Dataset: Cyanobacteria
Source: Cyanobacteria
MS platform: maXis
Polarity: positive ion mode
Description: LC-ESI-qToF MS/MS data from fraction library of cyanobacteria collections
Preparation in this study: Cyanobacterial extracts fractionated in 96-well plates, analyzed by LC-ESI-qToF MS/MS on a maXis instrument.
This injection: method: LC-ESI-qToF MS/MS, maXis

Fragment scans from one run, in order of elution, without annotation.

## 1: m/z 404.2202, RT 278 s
222.1120|100; 386.2666|79; 186.0070|72; 270.9757|67; 392.1212|67; 101.9497|64; 284.0767|61; 260.1332|58; 401.3648|58; 295.0652|57; 193.2026|56; 329.2348|56; 213.1611|54; 387.2695|54; 314.1942|53; 282.9040|51; 344.8895|51; 369.9736|51; 214.1647|50; 255.1551|50; 313.0383|50; 331.8979|50; 215.0655|49; 325.2748|49

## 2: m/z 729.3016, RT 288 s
324.1927|100; 217.0457|25; 237.0478|23; 711.3304|20; 135.0016|19; 239.0358|19; 726.3385|17; 212.0178|16; 582.2197|16; 644.3253|16; 154.1185|15; 90.1270|15; 98.0631|15; 149.1281|15; 402.1903|14; 435.1504|14; 589.1887|14; 634.3422|14; 182.1226|14; 537.1707|14; 208.0665|14; 559.8885|14; 274.1263|13; 661.2881|13; 716.3898|13; 368.9784|13; 409.3378|13; 611.2545|13; 330.1851|12; 394.1847|12; 460.8504|12; 591.2967|12; 144.1007|12; 306.1860|12; 313.1719|12; 385.0598|12

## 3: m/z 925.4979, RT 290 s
922.0099|100; 923.0164|33; 789.9796|16; 790.0527|13; 226.9668|12; 317.2000|12; 161.0230|11; 351.1974|11; 309.8636|10; 678.0040|10; 801.8881|10; 415.1161|10; 486.7135|10; 609.7604|10; 847.4716|10; 878.2834|10; 891.5083|10; 598.4276|10; 766.2822|10; 844.2940|10; 881.5124|10; 904.4191|10; 856.3586|9; 245.0066|9; 872.1957|9; 320.8540|9; 653.3949|9; 585.2255|9; 808.2234|9; 879.9650|9; 890.2787|9; 922.3902|9; 880.1894|8; 321.9236|8; 565.9775|7; 545.9681|7

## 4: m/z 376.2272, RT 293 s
164.1065|100; 346.2411|65; 222.1098|60; 166.0831|44; 273.9189|25; 313.2038|23; 248.2347|23; 339.1995|23; 129.9558|22; 347.2662|22; 360.2652|20; 122.0753|20; 225.7989|20; 127.1557|19; 151.1437|19; 165.1097|19; 220.9627|19; 151.0899|19; 159.1169|19; 160.9926|19; 190.9053|19; 374.2362|19; 299.1575|18; 373.2531|18; 262.0837|18; 115.0722|17; 337.2027|17; 351.1860|17; 374.2956|17; 337.0587|17; 353.1728|17; 370.2143|17; 163.0901|16; 336.1568|16; 316.0453|16; 328.1344|16

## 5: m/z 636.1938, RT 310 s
618.2157|100; 234.0250|50; 226.9496|39; 586.1871|38; 163.1436|35; 359.1604|28; 488.1188|28; 279.0979|24; 310.0773|24; 486.0956|24; 568.1751|24; 192.9152|23; 97.0666|21; 209.0209|21; 600.2048|20; 538.2070|20; 540.3513|20; 438.1086|19; 128.9574|19; 520.4994|19; 189.0758|18; 631.6592|18; 225.0163|17; 335.1508|17; 339.8634|17; 377.1721|17; 418.7285|17; 503.0929|17; 587.1758|17; 126.0518|17; 146.9949|17; 198.0290|17; 387.8770|17; 340.0102|17; 382.1681|17; 155.0639|16

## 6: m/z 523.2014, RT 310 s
451.2047|100; 519.7896|57; 115.0552|55; 321.1570|55; 410.1681|55; 237.1890|53; 321.2462|51; 422.7329|51; 215.1503|50; 507.2068|47; 99.0412|46; 310.1229|46; 316.9519|46; 502.7894|46; 220.1235|45; 344.1952|45; 504.7592|45; 174.0334|43; 226.9553|43; 449.1942|42; 292.0339|41; 262.7383|40; 331.1987|40; 507.3288|40; 239.2069|39; 376.1271|39; 426.2262|39; 329.2423|37; 249.9749|36; 407.0906|36; 437.1874|36; 455.2035|36; 277.0868|35; 441.3537|35; 393.0907|26

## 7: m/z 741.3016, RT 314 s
613.2195|100; 723.3254|34; 614.2209|27; 615.2155|22; 724.3311|17; 265.0463|15; 441.1125|13; 297.0753|11; 738.2922|11; 616.2138|10; 442.1194|10; 725.3231|8; 299.1410|8; 581.1957|8; 243.9516|7; 726.3185|7; 172.0255|7; 449.1730|7; 618.2416|6; 406.9539|6; 655.7978|6; 409.0967|6; 297.0341|6; 598.1910|6; 677.3560|6; 299.0759|6; 396.0939|6; 607.8353|6; 416.1586|6; 567.2324|6; 201.0424|6; 556.2595|6; 154.1198|5; 614.2687|5; 175.0324|5; 247.0416|5

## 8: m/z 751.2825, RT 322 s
570.3365|100; 677.2755|27; 691.3093|20; 436.1905|17; 132.9883|17; 665.3674|17; 689.3035|16; 571.3450|16; 268.1755|15; 542.7684|15; 363.2327|14; 135.0063|14; 311.0872|14; 378.1908|14; 671.2993|14; 706.8480|14; 734.3142|13; 451.1869|13; 712.6559|13; 734.4800|13; 594.2197|12; 742.2615|12; 550.2211|12; 590.3585|12; 615.4390|12; 667.1961|12; 678.3036|12; 739.4177|12; 740.7983|12; 182.1165|12; 223.1334|12; 324.0771|12; 603.7501|12; 654.4326|12; 389.0024|11; 572.3470|11

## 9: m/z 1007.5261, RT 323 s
919.7982|100; 531.2806|98; 449.0125|93; 653.7300|93; 897.1553|93; 293.2494|91; 855.8860|91; 175.0402|89; 243.9453|89; 1004.5320|89; 618.3453|81; 713.8729|79; 664.0384|77; 943.9396|77; 492.3174|75; 162.1080|74; 753.8438|72; 850.9503|72; 947.4400|72; 213.9695|70; 937.5123|70; 980.2023|70; 297.2364|68; 411.0912|67; 455.2285|67; 615.3550|67; 904.2985|67; 362.2547|65; 733.7303|65; 805.0010|65; 915.8190|65; 909.4944|63; 942.4484|63; 950.5300|63; 226.9516|61; 564.1299|61

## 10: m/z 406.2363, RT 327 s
292.1866|100; 293.1961|43; 127.0772|34; 173.0974|32; 286.9620|32; 294.1909|31; 301.2333|30; 367.1576|30; 338.1449|29; 135.0804|28; 389.3599|28; 195.1328|27; 346.1437|27; 389.2892|25; 404.2448|25; 133.9909|25; 188.2148|25; 320.9930|25; 251.0742|24; 386.0684|24; 266.8997|24; 273.1817|24; 186.0289|23; 264.1919|23; 327.1224|23; 336.8215|23; 259.0866|23; 354.0337|23; 404.7050|23; 137.1304|22; 145.1012|22; 224.1186|22; 344.2690|21; 388.1906|21; 225.0132|21; 237.1400|21

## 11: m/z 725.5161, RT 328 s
359.1626|100; 377.1699|94; 172.0269|82; 693.3190|80; 679.2977|65; 661.2935|58; 709.3611|52; 599.2053|45; 410.2124|42; 533.2177|42; 375.1453|40; 708.5504|40; 616.3022|39; 542.1598|38; 683.3596|36; 549.1795|35; 168.0527|35; 123.1182|34; 395.1775|34; 456.3212|34; 626.2490|34; 615.3022|34; 617.3000|34; 285.1277|33; 404.2128|33; 521.4648|33; 378.1812|32; 349.2905|32; 403.2371|32; 474.1611|32; 541.1570|32; 647.3557|32; 692.2986|32; 140.1072|31; 193.0838|31; 345.1447|31

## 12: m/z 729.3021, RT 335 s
711.3255|100; 709.3173|72; 662.2917|58; 691.3088|55; 363.1589|53; 169.1070|44; 372.1624|44; 131.0859|43; 693.3025|43; 713.3104|41; 727.3600|39; 712.3381|38; 345.1486|37; 225.0104|36; 135.0088|36; 258.1107|36; 293.1850|36; 149.0982|35; 149.1311|34; 311.0805|34; 327.2342|34; 172.0231|34; 667.2946|34; 271.1693|33; 542.1525|33; 556.3117|33; 591.1815|33; 616.2942|33; 645.2833|33; 229.1970|32; 283.2090|32; 676.3108|32; 150.0376|31; 278.8886|31; 380.2689|31; 539.2095|31

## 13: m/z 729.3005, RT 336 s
727.4535|100; 377.1815|79; 199.1508|76; 439.1396|74; 345.1387|73; 363.1511|73; 139.1091|71; 615.3043|69; 694.3203|68; 347.1442|67; 656.7364|67; 695.7001|67; 594.8452|65; 656.8129|65; 537.1642|64; 676.9630|64; 217.0490|63; 514.2644|63; 158.9615|62; 284.2481|61; 346.1512|61; 394.9087|61; 225.0230|60; 474.1075|58; 619.2901|58; 208.0697|57; 401.1580|57; 520.1979|56; 661.2795|56; 711.3102|56; 265.0596|54; 274.2618|54; 297.0687|54; 524.8379|54; 579.2520|54; 144.8808|52

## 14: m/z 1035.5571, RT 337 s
391.1647|100; 505.1172|85; 479.1997|84; 875.7850|79; 743.1736|76; 308.9047|74; 334.1281|73; 135.0062|71; 168.0631|71; 584.2542|71; 733.8015|71; 786.9070|69; 840.5170|69; 952.8329|69; 171.0067|68; 335.1183|68; 354.9707|68; 697.1287|68; 906.4016|68; 284.1006|66; 599.2509|66; 952.7538|66; 965.5278|66; 263.1418|65; 457.2653|65; 844.3292|65; 1032.5933|65; 954.2806|63; 1033.4884|63; 681.1273|61; 147.0809|60; 430.1880|60; 526.1290|60; 719.2330|60; 957.5326|60; 968.5749|60

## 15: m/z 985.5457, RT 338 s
688.3961|100; 281.1875|59; 689.4000|37; 872.5151|37; 267.1725|34; 171.1121|33; 376.2195|33; 298.2126|30; 164.1071|28; 100.1136|27; 451.2864|26; 535.3110|25; 968.5919|24; 220.0944|23; 422.2259|23; 816.2890|22; 337.1432|21; 465.3049|21; 322.1959|21; 413.2952|21; 363.1884|20; 660.4026|20; 536.3119|20; 135.0759|19; 606.3943|19; 728.0823|19; 314.1876|19; 221.1021|18; 185.1305|18; 552.7034|18; 282.1973|17; 288.1738|17; 288.9242|17; 299.1932|17; 855.0434|17; 245.1857|17

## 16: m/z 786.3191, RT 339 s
519.1936|100; 409.2021|72; 768.3571|68; 769.3436|61; 537.2527|58; 596.2631|54; 426.0783|48; 377.1756|44; 718.3002|44; 359.1600|43; 495.9366|43; 421.2534|42; 750.3610|40; 547.2121|40; 566.1404|39; 419.1058|38; 517.2430|38; 377.2356|37; 590.8572|37; 164.1517|36; 160.0547|35; 265.9610|35; 744.4758|35; 361.1878|34; 423.1831|33; 770.2869|33; 771.5025|33; 772.8795|33; 332.1665|33; 488.1981|32; 503.1778|32; 546.2155|32; 317.1716|31; 381.0620|31; 501.1870|31; 784.6306|31

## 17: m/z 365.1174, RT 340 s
232.9907|100; 327.2006|76; 304.8921|69; 349.3838|69; 288.9250|68; 139.0317|67; 193.1531|67; 272.1797|65; 278.9286|62; 125.1309|61; 183.1145|61; 305.2103|61; 329.7050|61; 182.2135|60; 234.0825|60; 353.8094|58; 306.9317|57; 344.8789|57; 175.1064|56; 226.9520|56; 286.3087|56; 306.1582|56; 316.8990|56; 333.1613|56; 363.1635|54; 194.0475|53; 194.1307|53; 229.0856|53; 307.1479|53; 307.1828|53; 342.3188|53; 363.3205|53; 157.0205|51; 158.9608|51; 338.1050|51; 363.2675|51

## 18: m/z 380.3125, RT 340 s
309.2459|100; 378.2293|87; 189.0527|74; 188.0594|62; 361.1843|61; 213.0861|54; 364.2580|54; 214.0887|51; 310.8771|51; 293.2090|49; 296.1983|49; 327.6809|49; 171.0666|48; 186.9258|45; 237.1494|43; 358.1122|43; 342.1103|41; 121.1012|40; 355.3008|40; 258.2867|39; 215.8282|38; 321.8639|38; 378.0983|38; 308.2386|27

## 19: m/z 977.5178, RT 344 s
611.3984|100; 806.1887|90; 795.4211|76; 645.7874|74; 824.4858|74; 904.9825|74; 501.0778|72; 418.0938|71; 910.3245|71; 399.9195|69; 516.2568|69; 132.9816|66; 187.0020|66; 459.3275|66; 362.9261|65; 844.4219|65; 851.5673|65; 398.1306|63; 499.3731|63; 719.3240|63; 902.3801|63; 267.1471|62; 441.2710|62; 746.8131|62; 293.2056|60; 403.3854|60; 515.3098|60; 776.2974|60; 367.0665|59; 369.2162|59; 898.5344|59; 923.4489|59; 613.3091|57; 838.0842|57; 199.1088|56; 309.1322|56

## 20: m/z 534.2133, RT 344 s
449.1889|100; 450.1948|87; 328.1602|60; 451.1951|36; 305.0554|34; 357.2466|32; 259.0549|32; 239.0471|30; 241.0976|30; 511.0365|30; 500.1961|29; 492.1329|29; 222.1361|28; 451.3398|28; 371.1664|27; 372.0773|27; 95.0849|26; 429.1692|26; 490.7477|26; 236.9625|26; 472.1772|26; 517.7772|26; 143.0851|25; 488.2116|25; 199.0892|25; 393.2576|25; 489.1663|25; 515.2897|24; 233.2307|23; 457.2187|23; 251.0272|23; 281.1432|23; 334.1282|23; 433.7451|23; 454.3381|23; 493.2107|23

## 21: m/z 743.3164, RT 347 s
377.1713|100; 725.3373|77; 409.1958|64; 675.3041|57; 359.1624|50; 593.2269|50; 707.3311|45; 693.3178|43; 239.0312|41; 521.2026|39; 553.2274|39; 172.0249|37; 163.1480|34; 555.1737|34; 371.1440|31; 676.3059|31; 708.3301|31; 172.1282|29; 360.1620|29; 237.0470|27; 383.0652|27; 277.0847|26; 709.3325|26; 741.3309|26; 299.1432|25; 679.3491|23; 726.3488|23; 581.1946|23; 410.2021|23; 595.1985|22; 154.1245|22; 727.3401|22; 648.3192|21; 661.3297|21; 197.0145|20; 309.1011|20

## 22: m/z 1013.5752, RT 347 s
263.1374|100; 227.1360|85; 267.1691|78; 418.2332|74; 164.1051|73; 298.2115|73; 220.0946|54; 385.2523|51; 568.3952|51; 607.3804|50; 747.4500|44; 384.2533|44; 436.2756|40; 575.3401|38; 356.2161|36; 274.1659|35; 209.1502|35; 469.3001|35; 235.1528|34; 332.9537|33; 476.1849|33; 578.3465|33; 682.4641|32; 716.4217|32; 264.1421|31; 330.2358|31; 887.5309|31; 523.1245|31; 532.3087|30; 228.1314|30; 333.1783|30; 376.2194|29; 594.3787|29; 282.2282|28; 501.2774|28; 507.3284|28

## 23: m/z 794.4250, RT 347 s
722.4125|100; 290.1293|39; 577.5189|37; 723.4108|36; 696.3976|31; 563.3220|30; 790.3149|28; 172.9900|28; 697.4132|27; 426.9328|25; 247.1698|24; 413.2568|24; 636.8409|24; 339.2214|23; 421.2078|23; 712.4116|23; 211.0367|22; 335.1797|22; 632.3591|22; 782.4797|22; 281.1360|21; 439.1533|21; 262.0966|21; 677.1797|21; 746.0072|21; 215.1910|20; 402.2065|20; 519.1947|20; 739.5530|20; 787.3246|20; 252.2643|19; 278.0879|19; 359.1669|19; 396.1985|19; 123.9381|19; 499.2344|19

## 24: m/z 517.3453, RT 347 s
305.1870|100; 342.1968|97; 357.3475|94; 487.6701|92; 165.1014|81; 391.1445|79; 433.7527|79; 457.2349|79; 475.1302|79; 274.1396|76; 446.2421|76; 497.1600|76; 174.0385|74; 276.1432|73; 339.3204|73; 513.1272|73; 143.1182|69; 163.9553|68; 199.0158|68; 329.1409|66; 423.7684|66; 422.7602|65; 349.1898|63; 227.2155|61; 380.7298|61; 430.2452|61; 476.7192|61; 514.4218|61; 504.8035|60; 128.0571|58; 320.2124|56; 349.2642|56; 288.9311|52

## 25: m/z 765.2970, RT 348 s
691.2949|100; 703.3340|56; 692.3011|38; 450.1935|30; 704.3363|23; 693.2961|22; 550.2153|22; 594.2094|21; 747.3222|21; 705.3331|17; 694.2956|14; 595.2106|14; 449.1862|11; 504.2329|11; 748.3247|10; 551.2234|9; 749.3168|8; 744.3525|7; 596.2128|7; 745.3597|6; 451.2027|6

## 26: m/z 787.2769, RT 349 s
523.1224|100; 691.2953|90; 713.2775|51; 524.1223|46; 692.3004|45; 693.2947|23; 715.2703|20; 525.1206|19; 714.2807|19; 769.3084|10; 218.0020|8; 694.2931|6; 382.0486|5; 681.2504|5; 535.1560|5; 526.1188|4; 260.0685|4; 660.2700|4

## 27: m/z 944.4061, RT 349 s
725.3376|100; 707.3286|91; 675.3041|67; 555.1738|43; 593.2261|40; 726.3427|38; 676.3043|36; 708.3286|27; 693.3109|25; 594.2316|22; 709.3291|19; 556.1773|19; 679.3533|19; 557.1703|19; 521.2040|18; 629.3125|17; 377.1680|17; 727.3398|16; 359.1594|16; 220.1174|14; 677.2987|14; 553.2253|13; 625.2536|13; 554.2303|13; 523.1472|13; 537.1650|13; 409.1918|12; 657.2932|12; 163.1462|11; 607.2429|11; 575.2133|11; 647.3365|10; 503.1918|10; 371.1469|10; 383.0725|10; 309.1095|9

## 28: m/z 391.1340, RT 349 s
382.1467|100; 383.1438|54; 360.6532|37; 296.0934|36; 330.1232|30; 240.0326|28; 327.0823|27; 326.0863|25; 385.1559|24; 360.1525|23; 297.0874|23; 234.0544|20; 254.0815|19; 304.0769|19; 361.1486|18; 218.0201|18; 366.1472|18; 375.6518|18; 268.0677|17; 316.1122|17; 352.1521|17; 274.0550|17; 272.0903|16; 299.0848|16; 375.1596|16; 248.0432|16; 154.1204|16; 274.9933|16; 320.1047|16; 336.1243|16; 353.1649|16

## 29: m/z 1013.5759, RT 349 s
281.1836|100; 267.1674|41; 298.2107|37; 418.2316|33; 235.1426|33; 787.4857|32; 220.0985|27; 227.1362|27; 164.1059|26; 596.4175|25; 334.1800|24; 717.4198|24; 384.2453|23; 511.3533|23; 995.6157|23; 606.3879|22; 263.1337|22; 282.1836|22; 682.4586|21; 333.1809|21; 1009.5803|20; 469.3080|19; 277.1923|18; 436.2812|18; 437.2921|18; 526.8035|17; 578.4128|16; 163.1458|16; 157.1023|16; 420.1950|16; 568.3640|16; 143.1157|14; 346.1727|14; 490.3055|14; 569.4167|14; 597.3753|14

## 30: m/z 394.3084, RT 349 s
392.1549|100; 391.6557|80; 383.1478|45; 391.1508|35; 360.6523|26; 351.6519|22; 297.0955|19; 392.6642|17; 385.0387|15; 334.0800|15; 335.0227|14; 295.0273|14; 364.1393|13; 313.0610|13; 151.1142|12; 229.0247|12; 326.0847|12; 309.0823|12; 181.1642|12; 361.1504|12; 327.0802|11; 328.0872|11; 154.1160|11; 156.1211|11; 250.0406|11; 365.1425|11; 380.1238|11; 191.9872|11; 203.1441|11; 284.9995|11; 343.1100|11; 315.1646|10; 361.6523|10

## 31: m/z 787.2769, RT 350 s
523.1225|100; 691.2997|49; 692.2971|26; 714.2818|25; 713.2767|23; 693.2965|19; 524.1266|17; 783.2990|15; 681.2540|12; 715.2856|11; 525.1223|9; 785.2882|9; 519.1061|8; 716.2733|8; 526.1221|8; 501.1388|7; 382.0398|7; 771.3262|7; 743.3456|7; 769.2953|6; 442.2452|6; 767.3099|6; 560.1624|6; 477.1542|6; 522.4288|6; 525.0338|6; 765.3354|6; 342.0094|6; 518.1094|6; 521.1019|6; 694.2965|6; 670.1707|6; 520.1252|5; 522.1559|5; 784.3038|5; 255.1236|5

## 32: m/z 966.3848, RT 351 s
747.3231|100; 748.3261|49; 749.3240|41; 673.2917|18; 750.3262|16; 685.3317|11; 647.2315|10; 948.4092|9; 686.3265|8; 892.3879|8; 650.2269|8; 729.3095|7; 579.1915|7; 576.1998|7; 731.2913|7; 948.4539|6; 219.0060|5; 963.5396|5; 820.0627|5; 420.3631|5; 242.0965|5; 715.3392|5; 730.3278|5; 550.2107|5; 559.2208|5; 648.2586|5; 751.3074|5; 795.3011|5; 638.2736|5; 708.2805|5; 962.3909|5; 434.0433|4; 726.5792|4; 950.3838|4; 951.3779|4; 578.1582|4

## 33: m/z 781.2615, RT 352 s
517.1055|100; 518.1118|39; 535.1222|27; 519.1076|20; 691.2849|14; 529.1412|14; 537.1137|13; 763.2867|12; 517.1499|12; 587.1981|10; 521.1110|9; 523.1093|9; 547.1075|9; 536.1125|8; 766.2792|8; 594.5787|8; 262.1905|7; 516.1136|7; 547.1373|7; 502.1699|7; 517.1933|6; 737.3479|6; 291.1680|6; 465.2107|6; 502.3215|6; 552.1611|6; 610.1837|6; 304.0310|6; 538.1142|6; 721.5579|6; 511.1466|5; 656.3595|5; 435.2967|5; 587.1196|5; 779.3250|5; 313.2748|5

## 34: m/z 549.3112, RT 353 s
403.2445|100; 487.3379|78; 319.1882|70; 505.3472|36; 421.2530|34; 404.2471|33; 506.3520|26; 320.1951|23; 488.3444|22; 337.1974|18; 393.2581|14; 375.2423|12; 422.2550|12; 376.2511|11; 291.1918|9; 405.2463|8; 547.3765|8; 447.2417|8; 465.2519|8; 210.1390|7; 248.0064|7; 531.3261|7; 489.3491|7; 538.7942|6; 349.1744|6; 488.6956|6; 531.3594|6; 275.1625|6; 358.1463|6; 358.2442|6; 309.2027|6; 359.2644|5; 385.2365|5; 446.3398|5; 520.8113|5; 542.2967|5

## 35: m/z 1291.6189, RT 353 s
765.3353|100; 766.3383|34; 767.3344|17; 768.3358|6

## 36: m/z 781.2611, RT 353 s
517.1067|100; 518.1072|52; 535.1125|38; 519.1062|35; 547.1124|20; 523.1244|10; 691.3027|10; 528.3594|9; 536.1279|9; 529.1431|8; 539.1196|8; 437.0519|8; 709.2880|8; 490.0780|7; 532.1629|7; 713.2898|7; 364.0148|7; 399.2116|7; 560.1819|7; 239.1734|6; 520.0682|6; 719.3221|6; 557.1574|6; 691.5079|6; 709.3409|6; 764.3262|6; 336.0080|6; 538.1015|6; 259.1159|6; 699.9011|6; 779.2948|6; 504.2950|6; 573.1476|6; 765.3140|6; 390.2288|5; 450.0473|5

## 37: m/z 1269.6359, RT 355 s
743.3537|100; 744.3564|42; 745.3519|19; 725.3397|12; 746.3533|5

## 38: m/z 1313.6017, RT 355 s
787.3178|100; 788.3202|37; 789.3154|21; 790.3143|6

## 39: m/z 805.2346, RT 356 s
733.2395|100; 787.2617|93; 789.2704|71; 731.2327|51; 713.2200|49; 549.3417|42; 560.1660|35; 744.2792|35; 588.1441|35; 465.7177|34; 755.2562|34; 280.1966|34; 743.2787|34; 616.1337|33; 745.2780|33; 732.2271|32; 544.1835|32; 681.2529|32; 209.0471|31; 575.6567|31; 398.0278|30; 539.0965|30; 675.1586|30; 728.2833|30; 611.1579|29; 746.2829|29; 679.1249|29; 725.2540|29; 802.2868|28; 546.8434|27; 321.1255|27; 438.0917|27; 452.1143|27; 455.0260|27; 450.1108|26; 213.1239|25

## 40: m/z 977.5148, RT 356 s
550.3469|100; 549.3314|97; 627.3015|72; 973.5087|62; 697.4396|61; 691.2413|60; 659.3920|58; 376.2629|56; 880.4330|56; 949.5757|56; 513.8005|53; 907.9912|53; 963.6833|52; 369.1209|51; 706.0431|51; 940.4604|51; 286.2585|50; 608.1115|50; 932.4461|50; 505.3371|49; 657.2117|48; 974.5447|48; 184.0953|47; 345.1343|47; 807.2747|47; 955.6442|47; 342.8754|45; 714.2684|45; 748.3591|45; 554.0992|44; 699.2066|44; 938.2646|44; 960.5667|44; 144.0988|43; 226.9463|43; 970.9807|43
